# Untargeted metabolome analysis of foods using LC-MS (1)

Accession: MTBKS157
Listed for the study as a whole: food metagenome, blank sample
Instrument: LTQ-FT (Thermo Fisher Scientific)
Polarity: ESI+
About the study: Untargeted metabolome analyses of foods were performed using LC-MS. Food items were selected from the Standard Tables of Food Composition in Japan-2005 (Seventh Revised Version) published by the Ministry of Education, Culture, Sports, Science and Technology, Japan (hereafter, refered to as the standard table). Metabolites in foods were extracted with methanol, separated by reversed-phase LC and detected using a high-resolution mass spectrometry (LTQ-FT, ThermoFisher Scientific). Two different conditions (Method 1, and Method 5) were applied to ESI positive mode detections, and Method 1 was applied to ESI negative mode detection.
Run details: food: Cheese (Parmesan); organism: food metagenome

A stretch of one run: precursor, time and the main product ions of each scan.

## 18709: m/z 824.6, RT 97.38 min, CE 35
235.1:53 303.3:40 305.2:111 307.1:31 309.2:44 331.4:27 375.2:42 391.4:42 419.4:75 428.5:30 440.9:31 508.6:36 651.4:27 667.5:61 701.3:32 721.2:39 733.5:40 736.0:74 763.5:69 779.7:49 789.5:29 807.3:999

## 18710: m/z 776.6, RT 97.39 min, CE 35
301.3:54 329.3:60 391.2:54 397.3:92 401.5:37 477.2:37 551.5:289 567.4:23 583.6:29 604.3:66 613.8:48 626.3:39 645.6:42 655.3:409 664.9:36 704.4:22 715.2:53 733.0:29 741.6:33 757.7:22 759.3:999 760.0:26

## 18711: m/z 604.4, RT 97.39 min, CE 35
274.3:24 305.3:27 312.3:25 330.0:24 349.1:37 455.5:26 472.7:34 489.1:25 586.2:37 587.3:999

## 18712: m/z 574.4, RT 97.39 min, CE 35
242.4:88 271.8:82 297.2:117 305.0:74 354.2:111 355.4:78 367.2:144 407.4:999 416.6:115 420.4:143 422.4:124 425.4:938 439.0:197 442.9:379 443.5:129 444.7:100 473.1:73 490.6:200 495.4:134 528.8:98 539.4:116 547.5:77

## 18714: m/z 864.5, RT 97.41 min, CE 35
251.0:20 311.3:20 329.3:130 357.4:33 373.3:23 417.1:30 477.2:69 507.2:47 521.2:38 548.0:25 607.3:24 639.2:65 655.1:23 699.4:34 715.2:23 743.4:582 847.4:999

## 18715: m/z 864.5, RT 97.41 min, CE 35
311.2:38 329.3:55 330.5:45 353.3:55 397.1:34 463.3:22 508.4:23 523.4:55 536.3:22 550.1:23 564.5:35 611.3:23 639.4:48 640.2:23 651.5:21 656.4:24 699.1:29 743.2:247 744.3:359 847.3:574 848.3:999 864.8:22

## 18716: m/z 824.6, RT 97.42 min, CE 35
243.3:30 287.2:42 305.3:125 331.4:41 352.8:29 375.2:41 400.1:44 417.4:61 473.2:34 481.3:28 485.3:56 543.5:69 548.8:28 629.4:65 667.5:97 675.3:34 719.6:84 763.7:54 788.9:45 791.9:44 805.9:106 807.4:999

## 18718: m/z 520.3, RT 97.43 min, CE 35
184.1:33 257.0:21 369.0:105 383.3:38 408.3:22 420.5:24 457.4:21 489.1:999 502.4:66

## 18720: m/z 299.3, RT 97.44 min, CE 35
263.2:35 281.1:999 299.1:38

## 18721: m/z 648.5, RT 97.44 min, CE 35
305.3:64 349.3:70 491.3:64 543.3:23 587.5:44 617.4:21 631.3:999

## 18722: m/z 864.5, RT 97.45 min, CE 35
251.2:51 269.1:33 312.6:66 329.2:79 330.1:35 330.9:31 359.2:50 420.2:78 464.3:90 475.3:34 477.2:35 603.9:58 639.0:92 656.5:79 742.1:82 743.4:218 744.4:597 749.7:51 803.6:65 847.2:338 848.2:999 848.9:33

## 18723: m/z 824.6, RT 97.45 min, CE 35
282.2:114 287.1:114 305.3:185 329.4:90 349.1:264 369.3:73 375.4:125 484.7:77 545.8:134 569.2:83 574.9:70 629.5:76 647.6:100 667.0:233 704.6:121 737.8:119 752.4:70 759.8:73 794.6:140 805.8:149 806.8:343 807.4:999

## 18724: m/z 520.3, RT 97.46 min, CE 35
293.1:37 369.1:74 383.3:30 489.2:999 502.6:78

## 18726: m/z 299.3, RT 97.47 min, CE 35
263.2:24 281.1:999 299.1:31

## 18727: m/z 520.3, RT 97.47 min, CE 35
292.8:32 369.1:136 382.7:52 459.7:22 471.4:22 488.7:264 489.3:999 502.5:106

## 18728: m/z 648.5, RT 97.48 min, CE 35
221.1:42 235.0:58 261.4:54 271.3:38 278.9:44 309.4:28 349.0:86 437.1:26 483.4:60 503.4:49 527.2:21 543.4:31 599.1:26 630.1:87 631.2:999

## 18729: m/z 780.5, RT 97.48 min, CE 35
299.1:71 305.2:91 315.4:24 347.3:25 349.1:77 352.8:64 440.8:20 455.4:26 481.3:25 548.6:35 571.4:52 623.2:50 639.6:22 663.5:38 674.9:55 682.3:85 717.2:80 719.5:29 720.5:21 746.9:30 762.4:58 763.3:999

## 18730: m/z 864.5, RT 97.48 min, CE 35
309.4:34 329.3:62 371.2:35 373.0:76 477.2:41 478.5:83 521.0:66 609.7:61 639.1:103 640.5:90 653.1:50 655.3:89 700.3:69 743.2:474 744.4:483 786.3:27 789.8:33 803.2:49 818.7:27 833.6:29 847.3:959 848.4:999

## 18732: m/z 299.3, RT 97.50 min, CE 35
263.2:53 280.6:67 281.3:999 299.3:36

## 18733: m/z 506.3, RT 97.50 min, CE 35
223.1:37 243.4:27 254.9:25 278.9:22 308.4:24 347.4:34 367.0:20 417.2:28 487.7:24 489.0:999

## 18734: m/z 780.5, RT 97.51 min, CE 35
238.9:25 287.0:31 289.3:29 309.3:83 349.0:85 353.2:98 377.3:61 411.5:26 437.2:48 440.7:37 483.4:54 524.6:25 543.4:36 579.8:25 623.1:79 664.6:43 702.6:84 713.7:29 719.7:76 736.4:29 762.8:510 763.5:999

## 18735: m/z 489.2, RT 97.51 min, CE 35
203.1:62 208.9:113 215.3:68 229.1:490 233.1:145 247.2:360 263.0:68 265.3:233 293.2:420 301.1:50 355.2:144 368.7:87 369.4:485 373.2:57 380.0:53 383.3:999 399.0:52 407.3:70 408.7:66 435.0:109 456.6:63 471.4:235

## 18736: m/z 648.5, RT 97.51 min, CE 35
309.2:21 349.0:32 384.7:30 445.4:23 491.4:31 559.9:32 604.7:23 631.4:999

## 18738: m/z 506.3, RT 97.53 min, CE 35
169.3:30 201.1:30 271.3:51 338.8:26 368.5:26 417.2:21 456.4:71 474.7:30 488.4:71 489.2:999

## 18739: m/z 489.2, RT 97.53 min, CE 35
194.9:36 197.1:51 202.0:77 209.3:74 223.3:100 229.2:284 247.1:415 263.0:121 271.1:42 293.0:309 340.4:38 343.3:54 356.4:151 365.3:59 367.4:90 369.1:889 383.2:999 395.3:87 417.3:96 422.0:35 430.6:52 431.4:107

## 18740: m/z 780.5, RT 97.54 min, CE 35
305.2:88 309.1:49 331.1:69 441.1:39 499.6:36 527.6:22 675.1:42 702.8:31 719.2:31 742.4:29 762.7:74 763.4:999

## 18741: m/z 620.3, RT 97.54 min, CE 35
293.3:25 368.9:41 383.2:62 447.2:21 489.1:999 489.8:35 571.4:22 602.5:29

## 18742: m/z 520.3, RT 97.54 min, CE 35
223.8:31 226.9:21 294.0:28 296.6:23 369.0:35 370.1:40 384.1:47 489.3:107 490.2:999 498.4:26 502.9:44 503.7:39

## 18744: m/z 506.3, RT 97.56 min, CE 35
245.0:31 293.0:41 297.0:27 369.1:38 375.2:29 488.2:102 489.2:999

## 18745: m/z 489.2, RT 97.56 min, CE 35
145.2:54 203.2:133 207.2:130 209.2:170 229.1:559 231.2:148 233.2:119 247.3:156 254.9:108 263.1:118 264.9:101 293.1:679 299.1:54 319.7:76 321.3:83 351.3:87 357.2:108 369.1:813 383.2:999 438.3:55 470.7:113 471.4:57

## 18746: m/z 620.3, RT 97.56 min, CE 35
293.2:42 369.1:66 383.1:21 434.5:23 489.2:999 588.4:22 602.0:49

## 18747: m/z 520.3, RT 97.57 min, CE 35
293.4:25 294.2:20 369.2:43 370.1:84 384.2:67 471.5:21 489.6:600 490.4:999 502.6:85 503.5:33

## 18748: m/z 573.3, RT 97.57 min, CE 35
210.9:22 293.2:51 319.2:28 331.3:21 369.1:50 452.3:24 482.1:37 489.1:999 500.9:27 539.3:39 553.9:33 555.7:31

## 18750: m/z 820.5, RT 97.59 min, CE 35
251.2:28 329.2:54 477.6:48 507.3:21 521.2:25 567.2:36 595.3:74 699.4:551 801.9:38 803.3:999

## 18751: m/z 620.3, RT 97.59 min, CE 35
293.2:51 369.2:52 383.0:30 412.5:20 488.6:90 489.3:999 570.3:26

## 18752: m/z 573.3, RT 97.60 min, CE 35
293.3:21 367.2:24 368.7:79 369.3:40 382.9:34 404.0:21 441.4:52 488.6:158 489.3:999 515.5:28 537.3:49 554.3:57 555.3:79

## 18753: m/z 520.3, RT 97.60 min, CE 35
294.3:23 369.0:55 370.2:59 383.9:86 489.4:288 490.2:999 502.5:52 503.5:35

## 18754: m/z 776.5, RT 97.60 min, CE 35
329.1:31 373.0:23 477.3:39 551.3:105 575.2:39 655.3:583 715.4:57 759.3:999

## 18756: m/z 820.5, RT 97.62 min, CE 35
251.2:23 312.9:28 329.3:52 353.2:27 355.1:22 373.4:28 417.0:25 477.3:29 521.0:42 523.2:42 595.2:63 611.3:52 697.1:40 699.3:753 702.7:21 759.3:68 803.3:999

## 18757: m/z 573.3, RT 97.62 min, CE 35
235.4:34 364.9:22 368.7:46 369.4:61 383.1:78 407.4:36 423.6:33 424.6:40 489.2:999 506.6:27 535.1:22 538.0:25 557.0:70

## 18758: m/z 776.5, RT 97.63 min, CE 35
327.2:22 329.3:29 353.2:37 477.3:26 504.2:21 551.3:106 575.4:31 576.6:23 604.4:44 655.3:776 715.6:28 758.7:137 759.4:999

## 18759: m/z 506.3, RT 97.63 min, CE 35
190.8:32 244.1:26 263.3:44 365.4:50 370.0:27 405.7:40 413.7:30 433.0:42 447.3:25 448.8:21 461.7:30 465.9:34 488.5:52 489.4:355 490.1:999

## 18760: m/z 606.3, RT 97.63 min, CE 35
265.1:27 293.0:26 294.4:30 369.3:103 383.0:43 384.1:23 437.3:22 449.6:22 489.2:999 490.1:29 499.2:21 588.4:396 589.3:89

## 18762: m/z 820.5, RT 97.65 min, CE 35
309.1:33 329.2:78 477.3:63 521.1:20 567.2:37 595.4:60 698.7:29 699.3:703 785.4:38 803.2:999 804.0:22

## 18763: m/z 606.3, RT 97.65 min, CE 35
209.0:23 255.1:24 293.0:21 367.3:51 369.2:129 383.3:112 394.1:29 489.1:999 490.2:76 491.3:82 588.2:660 589.3:74

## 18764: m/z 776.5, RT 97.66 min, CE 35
551.2:58 567.4:22 655.4:507 759.2:999

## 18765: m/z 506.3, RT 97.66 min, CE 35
168.8:22 252.1:24 280.1:82 294.2:44 305.5:25 340.8:36 361.9:22 366.4:21 367.4:35 370.1:27 444.8:50 449.5:51 458.5:35 461.1:32 473.5:40 490.1:999

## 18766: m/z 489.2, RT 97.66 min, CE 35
173.0:172 186.2:106 198.3:104 226.2:93 229.0:170 230.3:181 247.0:120 264.3:129 289.1:122 293.2:438 294.3:152 326.3:119 347.3:164 366.3:93 368.9:175 370.2:604 383.9:999 386.3:115 440.7:118 444.9:117 471.5:97 473.4:152

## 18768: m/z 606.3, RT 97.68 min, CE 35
209.3:26 252.8:35 292.9:53 323.9:36 369.1:75 383.2:88 456.5:21 488.6:169 489.2:999 490.1:22 491.2:77 588.2:716 589.2:168

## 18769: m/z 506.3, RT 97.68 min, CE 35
224.3:30 243.4:36 255.2:33 263.4:53 292.3:45 308.5:33 359.2:41 369.3:30 370.2:44 383.0:33 391.5:49 436.8:32 447.4:86 457.2:69 458.6:87 475.3:56 476.4:55 488.4:52 489.4:586 490.2:999 491.0:40 506.6:63

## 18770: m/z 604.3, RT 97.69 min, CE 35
217.3:22 265.1:77 305.2:49 347.2:120 368.8:47 381.6:25 382.9:111 447.0:90 489.2:842 523.3:36 586.7:133 587.4:999

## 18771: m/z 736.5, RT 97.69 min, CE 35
305.3:83 309.1:44 349.2:70 353.2:47 437.2:66 525.4:21 579.5:27 603.1:23 613.0:31 631.3:64 717.9:20 719.3:999

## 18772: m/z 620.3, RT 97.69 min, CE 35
230.2:21 369.0:83 370.2:85 384.0:56 489.2:523 490.2:999 565.3:23 603.4:81

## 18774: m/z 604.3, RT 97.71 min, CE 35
234.9:39 246.9:20 261.6:50 287.5:52 293.1:21 305.3:49 359.0:21 367.4:50 369.2:87 383.4:48 421.5:27 489.2:731 529.2:32 543.6:22 557.9:25 559.6:21 573.1:41 587.4:999

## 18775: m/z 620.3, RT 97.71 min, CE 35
293.2:25 369.0:29 370.2:89 383.0:53 384.0:80 471.6:27 472.4:47 489.1:526 490.1:999 490.8:30 491.6:23 521.4:20 545.6:27 602.9:55

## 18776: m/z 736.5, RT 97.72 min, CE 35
220.7:25 255.2:70 265.2:30 305.4:155 309.4:59 331.2:28 348.8:32 397.3:33 419.4:33 436.9:33 455.5:22 535.2:56 578.7:39 631.3:28 675.2:81 690.6:30 718.8:255 719.4:999

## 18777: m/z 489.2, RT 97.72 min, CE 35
157.0:147 210.1:186 213.1:143 215.3:382 229.1:474 230.1:186 232.2:219 248.2:274 262.8:196 265.1:360 266.0:158 293.1:999 294.2:648 341.2:262 355.4:153 358.6:136 369.3:403 370.2:303 383.1:514 384.2:988 441.4:138 471.5:321

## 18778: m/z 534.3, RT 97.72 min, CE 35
293.0:47 369.2:66 383.2:59 403.0:23 489.1:999 516.1:27

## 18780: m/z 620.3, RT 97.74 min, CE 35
249.2:45 293.1:59 368.9:106 369.9:31 383.1:51 384.1:21 458.3:26 471.4:24 489.1:790 490.1:999 603.4:36

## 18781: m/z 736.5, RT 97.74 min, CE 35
260.9:28 265.1:21 299.1:46 305.4:50 308.8:39 333.5:35 349.2:66 352.9:25 359.5:36 393.0:56 396.9:34 478.5:21 525.3:44 569.2:45 579.6:41 594.3:29 633.7:25 649.5:27 675.5:65 678.9:28 701.4:24 719.3:999

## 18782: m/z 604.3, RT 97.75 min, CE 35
176.8:22 192.1:20 274.5:30 305.3:92 349.3:25 359.2:31 369.1:57 383.3:81 423.6:52 447.1:39 472.9:35 489.2:638 499.2:56 573.5:37 587.3:999

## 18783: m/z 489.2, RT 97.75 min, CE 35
145.9:128 203.3:131 209.1:117 210.2:143 229.1:463 230.1:99 233.4:151 234.3:118 247.2:299 250.0:121 264.1:144 265.0:115 293.2:663 294.3:508 313.2:136 317.1:144 319.6:150 349.3:143 369.2:230 370.3:418 383.2:999 384.3:565

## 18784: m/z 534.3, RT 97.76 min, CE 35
163.2:22 229.2:40 293.3:44 369.0:76 383.2:71 418.6:27 472.6:22 489.3:999
